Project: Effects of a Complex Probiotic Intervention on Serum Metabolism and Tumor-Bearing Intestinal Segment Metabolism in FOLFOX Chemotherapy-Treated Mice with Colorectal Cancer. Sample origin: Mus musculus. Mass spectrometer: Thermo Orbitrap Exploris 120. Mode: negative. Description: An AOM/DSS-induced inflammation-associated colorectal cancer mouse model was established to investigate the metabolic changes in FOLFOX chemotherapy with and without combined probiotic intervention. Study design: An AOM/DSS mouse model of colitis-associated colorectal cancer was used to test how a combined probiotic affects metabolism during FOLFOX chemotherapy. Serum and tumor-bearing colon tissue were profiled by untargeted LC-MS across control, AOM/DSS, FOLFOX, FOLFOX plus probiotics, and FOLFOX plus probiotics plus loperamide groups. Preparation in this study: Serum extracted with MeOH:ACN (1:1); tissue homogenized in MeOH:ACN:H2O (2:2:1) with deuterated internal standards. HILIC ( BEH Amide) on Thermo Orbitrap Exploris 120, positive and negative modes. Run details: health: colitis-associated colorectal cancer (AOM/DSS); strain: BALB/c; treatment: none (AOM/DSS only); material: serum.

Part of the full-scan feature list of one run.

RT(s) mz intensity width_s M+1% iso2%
45 856.563 1.9e5 5 - -
45 535.301 1.8e5 9 - -
46 315.082 3.6e5 3 - -
46 790.533 3.2e5 8 - -
46 765.456 2.3e5 15 - -
46 161.081 1.4e5 6 - -
46 249.061 1.4e5 3 - -
46 852.536 1.3e5 7 - -
46 537.287 3.6e5 3 34 -
46 926.563 2.9e5 6 - -
46 843.547 2.8e5 11 - -
46 860.599 2.0e5 7 - -
46 850.598 1.9e5 9 - -
46 93.841 1.9e5 9 - -
46 942.542 1.5e5 7 - -
47 752.443 3.4e5 16 - -
47 217.047 2.5e5 4 - -
47 281.138 2.4e5 4 - -
47 87.001 2.1e5 6 - -
47 355.284 1.7e5 3 - -
47 886.612 1.4e5 8 - -
47 188.034 1.4e5 7 - -
47 856.502 1.4e5 14 - -
47 183.005 1.1e5 12 - -
48 240.035 1.3e6 28 - -
48 211.133 5.1e5 5 - -
48 133.050 2.3e5 11 - -
48 894.576 2.0e5 9 - -
48 928.583 1.9e5 6 - -
48 245.042 1.5e5 5 - -
48 870.577 7.1e5 9 68 -
48 253.030 6.7e5 19 - -
48 236.004 5.5e5 19 - -
48 777.455 1.8e5 24 - -
48 251.014 1.6e5 11 - -
48 860.533 1.6e5 17 - -
48 130.014 1.2e5 5 - -
48 132.867 1.2e5 8 - -
48 779.539 1.1e5 7 - -
48 833.568 8.1e4 6 - -
49 255.046 1.6e6 26 - -
49 315.216 7.6e5 5 22 -
49 868.563 7.0e5 9 - -
49 363.072 3.6e5 13 - -
49 127.001 3.4e5 14 - -
49 137.035 2.5e5 3 - -
49 956.573 1.9e5 7 - -
49 293.050 1.6e5 12 - -
49 453.174 1.5e5 10 - -
49 162.982 1.5e5 26 - -
49 789.573 1.4e5 7 - -
49 754.458 1.4e5 13 - -
49 130.058 1.2e5 22 - -
50 397.012 2.6e5 5 - -
50 207.059 2.3e5 7 - -
50 765.523 2.0e5 12 - -
50 893.566 1.8e5 11 - -
50 920.595 1.5e5 8 - -
50 253.055 1.5e5 11 - -
50 445.294 1.5e5 3 - -
50 383.290 1.4e5 21 - -
50 895.583 1.3e5 10 - -
50 279.082 1.1e5 7 - -
50 146.024 1.1e5 23 - -
50 175.940 9.5e4 6 - -
50 417.320 9.3e4 20 - -
50 278.050 1.2e6 11 - -
50 341.268 9.9e5 2 - -
50 218.045 8.5e5 16 - -
50 239.091 6.0e5 3 - -
50 184.985 4.5e5 17 - -
50 483.271 3.5e5 21 42 -
50 417.138 3.2e5 3 - -
50 583.310 3.0e5 3 - -
50 465.283 2.9e5 3 - -
50 778.532 2.4e5 9 - -
50 405.262 2.3e5 3 - -
50 157.050 2.0e5 7 - -
50 898.617 1.9e5 10 - -
50 957.580 1.8e5 7 - -
50 970.535 1.4e5 5 - -
50 93.034 1.4e5 5 - -
50 412.986 1.3e5 4 - -
50 796.583 1.0e5 5 - -
51 339.252 1.7e6 3 - -
51 359.188 1.6e6 3 - -
51 369.226 1.4e6 5 27 -
51 261.024 5.8e5 11 - -
51 335.221 5.4e5 7 24 -
51 375.182 3.9e5 3 - -
51 195.086 3.0e5 5 - -
51 135.066 2.9e5 5 - -
51 386.079 1.4e5 4 - -
51 116.071 1.2e5 21 - -
51 313.200 1.1e5 3 - -
52 254.014 1.2e6 20 9 -
52 353.232 1.0e6 5 25 -
52 896.597 6.2e5 11 54 -
52 244.997 5.6e5 17 - -
52 869.563 4.1e5 9 - -
52 227.091 3.2e5 3 - -
52 902.543 2.8e5 27 - -
52 595.491 2.6e5 5 - -
52 143.071 2.5e5 3 - -
52 235.045 2.4e5 11 - -
52 250.055 1.9e5 10 - -
52 165.018 1.6e5 17 - -
52 467.372 1.6e5 9 - -
52 489.356 1.4e5 3 - -
52 471.221 1.3e5 9 - -
52 229.019 1.3e5 12 - -
52 518.391 1.3e5 3 - -
52 218.987 1.1e5 5 - -
52 471.346 9.5e4 4 - -
52 212.979 1.3e6 9 8 8
52 87.012 1.1e6 6 - -
52 89.012 1.0e6 13 - -
52 174.055 9.7e5 3 - -
52 279.034 8.2e5 15 - -
52 228.159 7.2e5 2 - -
52 171.985 6.6e5 11 - -
52 325.237 5.2e5 3 - -
52 87.013 4.4e5 13 - -
52 300.986 3.9e5 5 - -
52 130.065 3.0e5 3 - -
52 892.561 2.9e5 11 - -
52 834.581 2.8e5 11 51 -
52 187.959 2.6e5 9 - -
52 899.680 2.6e5 7 51 -
52 327.252 2.4e5 3 - -
52 87.030 2.3e5 11 - -
52 862.575 2.1e5 9 63 -
52 87.015 1.8e5 11 - -
52 791.471 1.5e5 25 - -
52 221.065 1.3e5 21 - -
52 170.996 1.3e5 5 - -
52 998.572 1.2e5 4 - -
52 297.151 1.1e5 19 - -
52 256.049 1.1e5 18 - -
52 252.071 1.0e5 10 - -
53 399.183 1.0e6 3 22 -
53 257.174 9.7e5 3 - -
53 307.003 3.1e5 7 - -
53 281.069 2.8e5 11 - -
53 345.092 2.3e5 5 - -
53 320.072 1.6e5 3 - -
53 322.977 1.5e5 7 - -
53 344.959 1.4e5 6 - -
53 378.175 1.4e5 3 - -
53 417.000 1.1e5 3 - -
54 200.128 9.1e5 17 - -
54 272.991 4.1e5 10 - -
54 257.076 3.0e5 5 - -
54 432.975 1.3e5 5 - -
54 219.048 1.2e5 9 - -
54 619.281 9.8e4 16 - -
54 858.518 9.4e4 7 - -
54 173.117 8.2e5 5 10 -
54 389.107 4.0e5 4 - -
54 259.190 3.4e5 3 - -
54 361.112 3.4e5 5 - -
54 753.453 2.9e5 17 - -
54 87.014 2.7e5 4 - -
54 287.185 2.0e5 3 - -
54 138.019 1.7e5 25 - -
54 832.566 1.6e5 13 - -
54 324.064 1.6e5 9 - -
54 887.559 1.5e5 23 - -
54 87.020 1.3e5 5 - -
54 899.530 1.3e5 21 - -
54 280.037 1.1e5 9 - -
55 116.928 1.0e6 32 - -
55 301.091 4.2e5 5 - -
55 172.040 1.9e5 15 - -
55 296.926 1.4e5 9 - -
55 335.151 1.3e5 10 - -
55 305.247 1.3e5 13 - -
55 296.984 1.3e5 7 - -
55 238.064 1.2e5 17 - -
55 163.024 9.9e4 7 - -
55 778.458 9.5e4 17 - -
55 542.997 8.6e4 3 - -
56 479.299 7.1e5 3 27 -
56 323.002 6.8e5 6 - -
56 751.439 6.0e5 17 - -
56 285.963 3.5e5 7 - -
56 139.001 3.3e5 5 - -
56 501.282 2.1e5 6 - -
56 127.014 1.6e5 7 - -
56 257.238 1.1e5 17 - -
56 189.003 9.9e4 11 - -
56 490.983 9.7e4 3 - -
56 407.979 9.5e4 5 - -
56 80.965 8.4e4 9 - -
56 777.560 8.3e4 4 - -
56 282.008 1.7e6 7 7 -
56 165.004 1.6e6 7 8 -
56 198.028 1.5e6 7 - -
56 569.331 1.5e6 4 32 7
56 954.590 1.4e6 6 53 -
56 154.025 1.2e6 7 - -
56 956.604 8.8e5 6 48 24
56 982.621 8.8e5 5 47 32
56 297.982 5.3e5 8 - -
56 543.022 4.0e5 5 - -
56 669.019 3.3e5 3 - -
56 121.999 2.8e5 6 - -
56 1006.620 2.7e5 6 54 -
56 527.048 2.5e5 5 - -
56 980.603 2.5e5 5 41 -
56 487.270 1.9e5 5 - -
56 602.979 1.8e5 5 - -
56 382.959 1.8e5 9 - -
56 294.928 1.8e5 9 - -
56 473.286 1.7e5 4 - -
56 517.255 1.7e5 4 - -
56 611.304 1.7e5 3 - -
56 618.953 1.6e5 5 - -
56 930.591 1.6e5 5 - -
56 558.996 1.5e5 3 - -
56 787.537 1.4e5 11 - -
56 190.050 1.4e5 19 - -
56 194.045 1.3e5 17 - -
56 392.005 1.3e5 7 - -
56 377.051 1.3e5 6 - -
56 375.078 1.2e5 4 - -
56 124.040 1.2e5 13 - -
56 383.116 1.1e5 10 - -
56 383.014 1.1e5 5 - -
56 179.996 1.0e5 17 - -
56 82.954 9.5e4 9 - -
56 126.019 9.1e4 5 - -
56 157.086 8.9e4 3 - -
57 653.045 9.2e5 4 24 -
57 518.002 8.7e5 5 16 -
57 617.270 8.2e5 17 34 -
57 637.071 7.6e5 4 23 -
57 502.028 5.7e5 5 - -
57 901.539 5.1e5 26 - -
57 325.183 3.5e5 32 25 -
57 533.975 3.4e5 6 - -
57 978.589 3.3e5 6 52 -
57 186.986 2.2e5 8 - -
57 861.545 2.1e5 25 - -
57 254.989 1.9e5 7 - -
57 287.961 1.5e5 7 - -
57 1002.588 1.5e5 5 - -
57 1009.703 1.5e5 4 - -
57 344.984 1.3e5 3 - -
57 738.022 1.1e5 3 - -
57 355.019 1.1e5 6 - -
57 456.989 1.1e5 5 - -
57 627.277 1.1e5 3 - -
57 411.009 9.5e4 5 - -
57 821.607 8.4e4 7 - -
58 122.975 1.7e6 14 - -
58 281.087 4.4e5 7 - -
58 229.143 2.9e5 16 - -
58 424.086 2.6e5 7 - -
58 192.050 2.5e5 4 - -
58 378.083 1.9e5 11 - -
58 164.056 1.7e5 3 - -
58 440.059 1.5e5 6 - -
58 366.985 1.3e5 9 - -
58 248.972 9.0e4 11 - -
58 117.928 1.5e5 25 - -
58 201.131 1.3e5 16 - -
58 118.992 1.1e5 24 - -
58 281.013 9.4e4 7 - -
58 174.992 8.7e4 10 - -
58 337.075 8.1e4 6 - -
58 171.051 7.9e4 5 - -
58 804.583 7.6e4 5 - -
59 382.113 5.4e5 13 - -
59 149.027 2.5e5 13 - -
59 227.052 1.7e5 12 - -
59 186.055 1.4e5 12 - -
59 683.098 1.2e5 21 - -
59 483.910 1.1e5 7 - -
59 852.535 9.5e4 11 - -
59 186.087 7.6e4 11 - -
59 368.082 7.5e4 9 - -
59 751.545 7.1e4 13 - -
59 206.048 7.1e4 6 - -
60 363.216 3.6e5 15 - -
60 847.625 1.5e5 12 - -
60 397.124 1.0e5 7 - -
60 934.599 1.0e5 9 - -
60 233.154 9.9e4 25 - -
60 295.226 8.1e4 9 - -
60 148.040 7.9e4 13 - -
60 458.282 7.6e4 7 - -
60 76.970 7.3e4 7 - -
60 179.037 6.7e4 7 - -
60 202.071 7.9e5 7 - -
60 205.159 2.9e5 25 - -
60 290.087 1.8e5 4 - -
60 341.109 1.3e5 5 - -
60 863.561 1.3e5 15 - -
60 583.223 1.2e5 3 - -
60 262.092 1.2e5 5 - -
60 467.936 1.0e5 9 - -
60 162.055 9.3e4 13 - -
60 137.024 8.8e4 15 - -
60 896.526 6.6e4 7 - -
61 137.986 5.0e5 24 - -
61 314.063 2.0e5 12 - -
61 448.181 1.8e5 6 - -
61 237.123 1.6e5 13 - -
61 265.065 1.6e5 5 - -
61 109.040 1.4e5 17 - -
61 473.200 1.2e5 5 - -
61 207.086 1.2e5 3 - -
61 158.988 9.3e4 9 - -
61 238.047 9.3e4 4 - -
61 378.175 8.7e4 7 - -
61 165.040 6.7e4 7 - -
62 267.107 7.0e5 8 11 -
62 445.206 3.7e5 7 - -
62 118.058 3.3e5 13 - -
62 577.372 1.7e5 19 - -
62 188.034 1.2e5 17 - -
62 198.112 1.0e5 15 - -
62 256.057 1.0e5 10 - -
62 900.593 9.2e4 7 - -
62 794.586 9.2e4 7 - -
62 302.042 8.8e4 6 - -
62 962.630 8.7e4 11 - -
62 199.021 8.4e4 10 - -
62 112.999 6.2e4 7 - -
62 295.102 6.3e5 11 - -
62 147.066 2.1e5 15 - -
62 125.024 1.5e5 10 - -
62 226.047 9.5e4 9 - -
62 892.607 9.5e4 14 - -
62 130.014 7.9e4 10 - -
62 352.102 7.8e4 5 - -
62 144.029 7.4e4 15 - -
62 250.143 6.7e4 4 - -
63 286.068 2.2e5 10 - -
63 310.113 1.6e5 9 - -
63 242.021 9.8e4 6 - -
63 289.043 8.9e4 7 - -
63 903.551 8.8e4 8 - -
63 127.051 7.8e4 9 - -
63 308.116 7.7e4 4 - -
63 309.081 6.3e4 5 - -
63 171.138 5.9e4 7 - -
64 201.025 3.1e5 14 - -
64 168.033 3.0e5 6 - -
64 242.069 2.2e5 5 - -
64 191.082 2.2e5 5 - -
64 199.058 1.8e5 9 - -
64 898.537 1.6e5 17 - -
64 143.071 1.3e5 13 - -
64 218.005 1.1e5 12 - -
64 259.042 1.0e5 8 - -
64 319.226 9.6e4 7 - -
64 153.016 9.3e4 6 - -
64 228.159 8.4e4 8 - -
64 267.122 7.6e4 5 - -
64 137.035 3.2e5 6 - -
64 143.991 1.7e5 7 - -
64 172.990 1.3e5 7 - -
64 593.271 1.1e5 15 - -
64 271.081 9.6e4 3 - -
64 364.219 8.8e4 13 - -
64 296.105 8.5e4 6 - -
64 223.045 7.7e4 7 - -
64 287.185 6.9e4 5 - -
64 265.146 6.7e4 6 - -
65 156.990 1.4e6 13 - -
65 846.619 3.6e5 14 - -
65 235.972 2.5e5 14 - -
65 313.237 1.9e5 10 - -
65 130.022 1.6e5 23 - -
65 478.292 1.5e5 11 - -
65 641.088 1.4e5 26 - -
65 223.019 1.4e5 9 - -
65 254.062 1.2e5 8 - -
65 351.055 1.0e5 11 - -
65 367.211 1.0e5 17 - -
65 377.208 8.4e4 7 - -
65 116.035 7.9e4 7 - -
65 164.056 7.8e4 6 - -
65 898.582 7.8e4 6 - -
65 203.128 6.0e4 4 - -
66 217.002 1.5e6 16 - -
66 146.965 1.2e6 12 - -
66 159.029 5.3e5 13 - -
66 145.050 2.0e5 9 - -
66 433.315 1.6e5 5 - -
66 354.118 1.3e5 5 - -
66 232.923 8.8e4 6 - -
66 301.091 7.5e4 3 - -
66 193.049 7.3e4 5 - -
66 255.121 6.9e4 4 - -
66 718.535 6.8e4 5 - -
66 555.315 5.2e5 5 32 -
66 327.092 4.8e5 5 - -
